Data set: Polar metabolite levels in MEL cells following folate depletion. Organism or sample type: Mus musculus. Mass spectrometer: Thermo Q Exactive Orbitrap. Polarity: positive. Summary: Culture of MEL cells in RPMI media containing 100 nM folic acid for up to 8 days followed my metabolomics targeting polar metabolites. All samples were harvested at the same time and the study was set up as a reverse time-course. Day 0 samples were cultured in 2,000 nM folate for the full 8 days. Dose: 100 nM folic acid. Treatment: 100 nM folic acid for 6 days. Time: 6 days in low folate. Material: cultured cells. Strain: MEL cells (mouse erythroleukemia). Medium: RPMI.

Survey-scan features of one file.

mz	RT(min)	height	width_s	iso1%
912.004	11.13	1.3e5	11	-
347.167	11.13	9.9e4	11	-
286.003	11.13	9.5e4	8	-
611.976	11.13	9.3e4	14	-
533.999	11.13	9.0e4	18	-
212.084	11.13	8.9e4	28	-
518.986	11.13	8.4e4	9	-
125.038	11.13	8.3e4	16	-
212.164	11.13	7.6e4	215	-
140.997	11.13	7.4e4	11	-
590.988	11.13	7.1e4	11	-
410.025	11.13	6.9e4	9	-
207.998	11.13	6.1e4	9	-
419.036	11.13	6.0e4	14	-
426.048	11.13	5.7e4	22	-
337.171	11.13	5.3e4	17	-
241.059	11.13	5.3e4	56	-
426.091	11.13	5.2e4	11	-
286.079	11.15	1.6e5	17	-
507.941	11.15	5.5e4	11	-
338.341	11.17	7.2e5	180	22
423.039	11.17	2.4e5	16	36
441.110	11.17	2.1e5	10	-
214.180	11.17	1.8e5	238	-
97.029	11.17	1.7e5	18	-
605.008	11.17	9.1e4	11	-
97.027	11.17	8.9e4	18	-
277.179	11.17	5.5e4	30	-
269.211	11.19	6.2e4	177	-
195.977	11.21	5.0e5	14	-
178.950	11.21	1.7e5	16	-
328.019	11.21	1.4e5	12	-
737.994	11.21	1.0e5	12	-
158.081	11.21	6.6e4	150	-
274.014	11.21	5.2e4	14	-
589.044	11.25	3.5e5	16	23
567.061	11.25	2.4e5	14	-
257.153	11.25	1.8e5	21	-
364.171	11.25	1.2e5	16	37
450.019	11.25	1.1e5	24	-
426.991	11.25	9.7e4	16	-
164.128	11.25	7.4e4	40	-
332.279	11.25	5.6e4	97	-
259.238	11.25	5.5e4	138	-
319.113	11.29	2.4e5	16	13
247.093	11.29	1.7e5	30	-
364.065	11.29	1.4e5	14	-
437.133	11.29	9.5e4	23	-
319.161	11.29	8.3e4	12	-
120.065	11.29	6.2e4	58	-
358.233	11.29	5.7e4	100	-
114.055	11.29	5.7e4	19	-
86.060	11.29	5.6e4	14	-
373.046	11.30	9.2e4	15	-
372.544	11.32	4.9e5	12	-
226.055	11.32	1.0e5	21	-
205.118	11.32	6.9e4	12	-
134.045	11.32	6.8e4	23	-
232.092	11.32	5.9e4	107	-
148.080	11.32	5.4e4	33	-
305.097	11.34	1.6e5	12	-
303.047	11.34	1.3e5	27	-
350.155	11.36	1.9e5	10	16
320.074	11.36	1.1e5	12	-
252.993	11.36	6.7e4	32	-
260.053	11.36	6.2e4	14	-
790.002	11.36	6.2e4	12	-
138.055	11.36	5.7e4	54	-
228.123	11.36	5.4e4	135	-
163.133	11.36	5.1e4	37	-
289.114	11.38	2.2e5	14	-
175.144	11.40	1.1e5	16	-
428.275	11.40	9.2e4	103	-
131.118	11.40	6.0e4	112	-
74.060	11.40	5.6e4	134	-
203.183	11.40	5.6e4	178	-
431.102	11.44	7.5e5	12	11
207.005	11.44	5.5e5	14	-
98.984	11.44	2.0e5	14	-
306.094	11.44	1.9e5	11	-
177.051	11.44	1.6e5	14	-
521.067	11.44	1.0e5	8	-
298.992	11.44	9.1e4	12	-
543.049	11.44	6.4e4	8	-
340.010	11.44	5.9e4	12	-
284.053	11.44	5.7e4	16	-
222.108	11.44	5.4e4	9	-
430.098	11.46	8.3e4	12	-
305.001	11.46	8.0e4	13	-
453.084	11.46	5.8e4	13	-
140.995	11.48	2.6e5	14	-
449.077	11.48	1.7e5	12	9
208.982	11.48	1.4e5	16	-
204.027	11.48	1.3e5	16	-
256.175	11.48	7.7e4	205	-
155.107	11.48	7.1e4	179	-
243.072	11.48	6.9e4	9	-
316.284	11.48	6.3e4	145	-
156.990	11.48	5.9e4	9	-
199.032	11.48	5.7e4	9	-
362.119	11.48	5.7e4	14	-
277.103	11.50	4.9e5	11	13
334.035	11.50	3.9e5	13	11
397.096	11.50	6.3e4	14	-
484.276	11.52	7.3e5	16	23
404.025	11.52	4.3e5	13	11
206.152	11.52	1.8e5	28	-
206.113	11.52	1.3e5	37	-
333.058	11.52	1.0e5	21	-
351.068	11.52	1.0e5	18	-
230.964	11.52	5.8e4	12	-
145.985	11.52	5.2e4	65	-
262.139	11.56	1.4e5	12	-
291.082	11.60	2.0e5	11	12
336.140	11.60	1.7e5	12	18
313.064	11.60	6.8e4	10	-
263.087	11.61	5.8e5	10	9
290.146	11.61	4.9e5	13	9
285.069	11.61	7.1e4	9	-
330.073	11.63	1.5e5	39	-
142.948	11.67	1.0e5	37	-
434.098	11.67	5.8e4	14	-
433.113	11.69	2.8e5	13	15
128.953	11.71	7.0e4	30	-
645.131	11.71	6.3e4	14	-
112.050	11.75	1.0e5	14	-
340.080	11.77	7.1e4	23	-
290.098	11.79	1.8e5	18	13
506.993	11.79	1.3e5	14	-
746.098	11.79	1.2e5	16	28
505.943	11.79	1.1e5	12	-
520.100	11.79	7.9e4	11	-
530.993	11.79	6.6e4	14	25
511.947	11.81	1.1e5	14	35
507.976	11.81	6.8e4	16	21
388.030	11.87	2.5e5	15	11
186.136	11.87	5.1e4	19	-
146.165	11.91	7.1e5	30	9
168.990	11.91	3.2e5	12	-
308.584	11.91	2.6e5	12	-
484.116	11.91	1.6e5	12	10
238.038	11.91	1.3e5	14	-
150.979	11.91	1.3e5	12	-
371.265	11.91	1.3e5	20	-
250.051	11.91	1.0e5	10	-
669.078	11.91	8.4e4	16	-
245.233	11.91	8.0e4	23	-
308.064	11.91	7.1e4	16	-
454.097	11.93	1.5e5	13	-
399.144	11.93	1.2e5	36	-
326.056	11.93	5.2e4	13	-
308.082	11.95	2.5e5	12	-
262.050	11.95	2.3e5	28	-
234.077	11.95	2.1e5	14	-
613.198	11.95	1.9e5	12	-
651.110	11.95	1.9e5	12	-
657.122	11.95	1.3e5	16	-
638.144	11.95	1.2e5	12	-
89.107	11.95	9.5e4	49	-
613.225	11.95	5.8e4	9	-
259.092	11.97	1.4e5	10	10
590.089	11.99	4.5e5	14	19
180.087	11.99	1.8e5	84	-
298.187	12.00	7.8e4	10	-
487.950	12.02	6.8e4	13	-
184.133	12.02	6.0e4	143	-
271.053	12.04	5.4e4	12	-
263.087	12.06	6.7e5	14	9
465.981	12.06	1.8e5	13	-
259.021	12.06	1.7e5	13	-
245.076	12.06	1.5e5	16	-
277.031	12.06	9.9e4	13	-
380.075	12.06	5.6e4	12	-
172.097	12.06	5.5e4	155	-
249.071	12.10	6.9e5	14	9
200.164	12.10	1.7e5	377	-
188.115	12.10	1.3e5	16	-
253.103	12.10	8.8e4	14	-
185.092	12.10	5.2e4	115	-
375.223	12.12	1.1e5	16	-
499.003	12.14	6.0e5	14	10
243.026	12.14	4.3e5	16	-
528.925	12.14	2.9e5	14	25
520.971	12.14	2.8e5	14	23
225.016	12.14	2.5e5	16	-
244.190	12.14	1.9e5	377	-
127.039	12.14	1.0e5	21	-
564.998	12.14	8.9e4	14	-
604.922	12.14	7.8e4	16	-
198.112	12.14	7.3e4	203	-
569.954	12.14	7.1e4	16	-
530.033	12.14	6.9e4	14	-
544.902	12.14	6.4e4	15	-
541.983	12.14	5.6e4	14	20
502.033	12.14	5.5e4	12	-
200.128	12.14	5.5e4	156	-
524.955	12.16	5.9e5	13	16
422.035	12.16	5.0e5	14	8
405.009	12.16	2.6e5	14	6
563.949	12.18	5.2e5	14	14
416.985	12.18	2.9e5	17	-
97.029	12.18	1.2e5	19	-
824.972	12.18	1.2e5	12	-
97.027	12.18	1.0e5	16	-
846.942	12.18	9.2e4	12	-
968.944	12.18	8.7e4	9	-
288.253	12.18	6.7e4	65	-
990.915	12.18	6.5e4	9	-
479.981	12.18	6.0e4	19	17
340.019	12.18	5.6e4	30	-
522.922	12.20	1.8e5	14	6
372.238	12.20	1.3e5	103	-
540.933	12.20	1.0e5	13	8
325.043	12.20	8.2e4	19	-
537.899	12.20	5.9e4	9	-
228.196	12.22	7.1e5	320	-
239.139	12.22	4.8e5	231	-
698.971	12.22	1.8e5	14	28
358.029	12.22	1.1e5	17	-
289.248	12.22	1.1e5	239	-
621.938	12.22	9.8e4	12	-
456.966	12.22	8.1e4	14	-
266.966	12.22	6.9e4	23	-
212.084	12.22	6.6e4	19	-
356.243	12.22	6.0e4	110	-
125.038	12.22	5.9e4	35	-
417.969	12.24	5.1e5	14	7
362.985	12.24	2.4e5	19	-
439.939	12.24	1.6e5	14	-
434.996	12.24	1.0e5	15	-
310.008	12.26	7.1e5	14	5
292.982	12.26	2.2e5	14	-
272.007	12.26	1.9e5	14	-
218.974	12.26	8.9e4	9	-
176.995	12.26	6.2e4	14	-
289.980	12.26	6.1e4	15	-
147.029	12.26	5.4e4	9	-
297.056	12.28	6.2e5	15	21
274.040	12.28	2.1e5	15	-
313.034	12.28	7.8e4	15	-
360.068	12.28	6.9e4	12	-
210.061	12.30	6.6e5	14	-
193.034	12.30	9.0e4	14	-
139.003	12.30	7.1e4	9	-
175.024	12.30	7.0e4	9	-
278.012	12.31	8.9e4	16	-
407.030	12.31	6.3e4	9	-
230.990	12.33	1.2e5	14	-
142.938	12.33	6.9e4	12	-
364.202	12.35	1.8e5	15	35
128.107	12.37	3.6e5	531	-
236.998	12.37	1.1e5	33	-
241.154	12.37	9.0e4	238	-
240.142	12.37	8.1e4	181	-
227.175	12.37	6.3e4	182	-
284.196	12.39	5.7e5	105	-
276.195	12.39	5.4e5	389	21
371.013	12.39	1.9e5	15	13
353.003	12.39	1.8e5	15	16
214.647	12.41	1.5e5	23	-
606.084	12.45	3.8e5	16	18
527.940	12.45	1.7e5	18	32
546.987	12.45	1.2e5	16	-
257.153	12.45	1.1e5	7	-
522.988	12.47	2.6e5	14	-
521.938	12.47	2.0e5	15	-
112.051	12.49	1.3e5	19	-
562.964	12.49	5.6e4	12	-
628.066	12.49	5.1e4	9	-
543.920	12.51	7.5e4	14	-
202.180	12.53	4.2e5	548	-
404.025	12.53	2.9e5	18	10
324.059	12.53	5.7e4	21	-
484.006	12.53	5.4e4	9	-
523.990	12.53	5.1e4	14	-
369.249	12.61	5.4e5	23	21
133.097	12.65	6.6e5	16	-
202.647	12.65	2.8e5	21	23
115.087	12.65	2.2e5	16	-
157.170	12.65	1.9e5	92	-
185.128	12.65	1.7e5	28	-
744.680	12.65	1.3e5	16	-
168.138	12.65	1.3e5	522	-
404.286	12.65	1.1e5	19	23
744.861	12.65	8.6e4	23	-
744.952	12.65	7.8e4	16	-
153.051	12.65	5.4e4	162	-
172.133	12.69	3.3e5	499	13
195.123	12.69	2.0e5	452	-
188.176	12.69	7.3e4	57	-
179.128	12.72	3.1e5	23	-
744.771	12.72	8.9e4	28	-
424.102	12.72	8.8e4	13	-
70.065	12.72	5.4e4	23	-
390.959	12.76	3.6e5	30	10
407.985	12.76	1.6e5	18	-
453.955	12.76	1.2e5	21	-
412.941	12.80	7.3e4	28	-
179.630	12.80	6.8e4	19	-
142.948	12.80	6.2e4	41	-
189.135	12.88	1.3e5	21	-
330.073	12.88	7.2e4	49	-
162.126	12.88	5.9e4	18	-
129.139	12.92	5.1e4	27	-
340.063	12.94	3.6e5	18	-
328.057	12.96	3.2e5	12	10
243.157	13.00	3.0e5	24	24
309.080	13.00	6.1e4	12	-
177.033	13.00	5.3e4	12	-
526.997	13.04	3.0e5	14	11
548.966	13.04	1.9e5	12	-
186.149	13.04	1.0e5	338	-
127.061	13.06	8.1e4	39	-
372.035	13.07	1.6e5	13	-
405.009	13.12	2.8e5	13	-
524.028	13.12	7.2e4	4	-
561.944	13.14	3.3e5	15	14
598.068	13.14	3.1e5	14	19
567.946	13.14	1.6e5	17	29
603.024	13.14	6.9e4	14	-
237.196	13.14	6.7e4	214	-
422.036	13.14	9.0e4	15	-
563.977	13.16	6.9e5	17	22
444.031	13.16	2.9e5	15	-
586.993	13.16	2.6e5	15	29
562.993	13.16	2.4e5	15	-
583.926	13.16	1.2e5	16	-
152.057	13.16	1.1e5	22	-
364.065	13.16	8.2e4	16	-
585.959	13.16	6.4e4	16	-
581.004	13.16	5.7e4	15	-
988.759	13.16	5.3e4	7	-
247.166	13.19	9.5e4	173	-
164.067	13.19	7.5e4	137	-
952.521	13.19	6.4e4	10	-
857.569	13.21	1.4e5	40	-
247.093	13.21	1.1e5	55	-
952.854	13.24	5.6e4	8	-
136.022	13.24	5.3e4	190	-
477.063	13.24	1.2e5	12	19
857.168	13.31	9.8e4	34	-
709.887	13.31	6.1e4	8	-
713.309	13.36	6.0e4	6	-
499.987	13.36	5.4e4	15	-
659.594	13.39	8.8e4	15	-
715.060	13.41	2.6e5	39	-
659.748	13.41	1.3e5	34	-
659.978	13.41	1.0e5	9	-
714.976	13.44	5.4e5	36	-
779.244	13.44	1.4e5	18	-
659.901	13.44	1.1e5	31	-
779.427	13.46	4.2e5	37	-
779.336	13.46	3.1e5	25	-
167.154	13.46	2.6e5	279	-
857.270	13.46	1.6e5	12	-
709.969	13.46	5.8e4	14	-
612.623	13.46	5.5e4	6	-
714.475	13.49	5.8e5	34	165
779.518	13.49	5.0e5	46	-
779.700	13.49	4.4e5	37	-
779.882	13.49	3.5e5	25	-
779.791	13.49	3.4e5	46	-
779.974	13.49	2.0e5	28	-
857.669	13.49	1.3e5	34	-
659.824	13.49	1.3e5	25	-
714.308	13.49	1.2e5	10	-
659.670	13.49	1.0e5	23	-
793.544	13.49	9.8e4	13	-
779.609	13.51	5.1e5	40	-
255.097	13.54	4.2e5	38	-
714.392	13.54	2.4e5	45	-
857.469	13.54	2.0e5	37	-
793.645	13.54	1.4e5	6	-
755.948	13.54	1.0e5	6	-
857.770	13.54	9.7e4	23	-
881.659	13.54	9.5e4	7	-
780.064	13.54	7.9e4	18	-
991.929	13.56	7.6e4	6	-
952.521	13.56	7.5e4	6	-
933.582	13.59	1.4e5	9	-
881.829	13.59	7.6e4	12	-
857.868	13.59	6.4e4	7	-
793.594	13.61	2.4e5	9	-
141.139	13.61	2.0e5	337	-
857.369	13.61	1.8e5	37	-
991.616	13.61	1.7e5	6	-
991.867	13.61	1.7e5	6	-
835.363	13.61	1.6e5	7	-
835.205	13.61	1.5e5	6	-
991.554	13.61	1.4e5	7	-
290.123	13.61	9.2e4	64	-
216.632	13.61	6.6e4	9	-
186.124	13.61	6.2e4	22	-
146.980	13.64	5.3e5	184	-
933.464	13.64	2.1e5	7	-
991.680	13.64	2.0e5	4	-
933.346	13.64	1.8e5	15	-
212.212	13.64	1.6e5	124	-
991.742	13.64	1.5e5	21	-
793.495	13.64	1.4e5	21	-
